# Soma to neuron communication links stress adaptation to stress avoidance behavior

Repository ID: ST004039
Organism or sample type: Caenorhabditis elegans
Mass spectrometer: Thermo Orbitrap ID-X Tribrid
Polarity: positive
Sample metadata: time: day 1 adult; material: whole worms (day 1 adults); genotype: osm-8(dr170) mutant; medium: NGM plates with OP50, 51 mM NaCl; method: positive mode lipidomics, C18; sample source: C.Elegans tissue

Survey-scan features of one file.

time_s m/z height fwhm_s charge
63 321.206 1.3e5 12 -
65 434.312 5.9e5 9 -
65 269.211 5.7e5 14 -
65 527.369 3.9e5 12 -
65 520.275 3.2e5 11 -
65 348.202 2.5e5 20 -
65 355.248 2.0e5 28 -
65 255.123 1.9e5 12 -
65 448.233 1.7e5 17 -
66 463.801 5.7e5 14 2
66 812.445 5.0e5 6 -
66 319.147 4.9e5 8 -
66 612.390 4.5e5 6 -
66 447.257 3.7e5 21 -
66 731.340 3.3e5 12 -
66 271.154 2.9e5 34 -
66 341.268 1.4e5 12 -
68 340.248 6.6e5 6 -
68 502.265 6.5e5 9 -
68 297.133 4.6e5 14 -
68 513.180 3.6e5 14 -
68 485.238 3.4e5 9 -
68 290.211 3.3e5 15 -
68 415.179 3.2e5 14 -
68 353.268 3.1e5 40 -
68 335.258 2.8e5 41 -
69 453.209 5.2e5 11 -
69 460.290 4.8e5 17 -
69 458.275 3.8e5 17 -
69 818.359 3.6e5 9 -
69 515.319 3.0e5 14 -
69 446.238 2.9e5 17 -
69 367.284 2.0e5 21 -
71 531.152 8.1e5 15 -
71 415.240 5.3e5 15 -
71 456.793 4.3e5 15 -
71 414.982 4.1e5 11 -
71 395.206 4.0e5 9 -
71 546.326 3.7e5 20 -
71 476.264 3.4e5 20 -
71 356.243 2.8e5 18 -
71 926.594 2.5e5 15 -
72 664.323 8.1e5 6 -
72 439.199 7.8e5 18 -
72 277.107 6.2e5 14 -
72 467.348 6.1e5 12 -
72 279.122 5.8e5 14 -
72 472.269 5.8e5 11 -
72 530.343 5.6e5 9 -
72 264.196 4.5e5 6 -
72 435.198 4.4e5 15 -
72 415.438 3.8e5 11 -
72 474.296 3.0e5 12 -
72 757.448 2.9e5 17 -
72 263.128 2.1e5 9 -
72 372.238 2.1e5 44 -
72 945.356 2.0e5 9 -
74 268.227 5.0e5 9 -
74 283.227 4.7e5 18 -
74 502.279 4.1e5 15 -
74 254.211 2.9e5 11 -
74 416.264 2.4e5 69 -
75 334.238 7.5e5 8 -
75 293.247 2.8e5 11 -
75 464.249 2.5e5 9 -
75 314.269 1.8e5 21 -
75 400.305 1.8e5 15 -
77 283.190 6.1e5 14 -
77 321.242 3.6e5 15 -
77 431.206 2.9e5 15 -
77 279.232 2.8e5 69 -
77 297.206 2.3e5 52 -
77 299.149 1.9e5 138 -
77 367.247 1.8e5 17 -
77 374.290 1.8e5 49 -
77 386.290 1.7e5 49 -
77 365.269 1.7e5 23 -
77 377.305 1.4e5 18 -
77 327.253 1.3e5 40 -
79 295.227 3.5e5 104 -
79 404.219 2.2e5 8 -
79 548.374 1.7e5 15 -
79 346.259 1.6e5 15 -
79 430.316 1.4e5 46 -
79 313.201 1.1e5 125 -
79 407.315 1.1e5 46 -
79 266.248 1.1e5 6 -
79 317.216 1.1e5 33 -
79 383.279 9.4e4 21 -
80 743.432 6.2e5 8 1
80 513.809 3.5e5 15 -
80 270.243 2.7e5 8 -
80 409.175 2.2e5 6 -
80 413.196 2.0e5 12 -
80 342.300 1.9e5 17 -
80 328.212 1.6e5 47 -
80 323.185 1.4e5 87 -
80 409.331 1.4e5 30 -
80 426.358 1.3e5 47 -
80 261.185 1.3e5 9 -
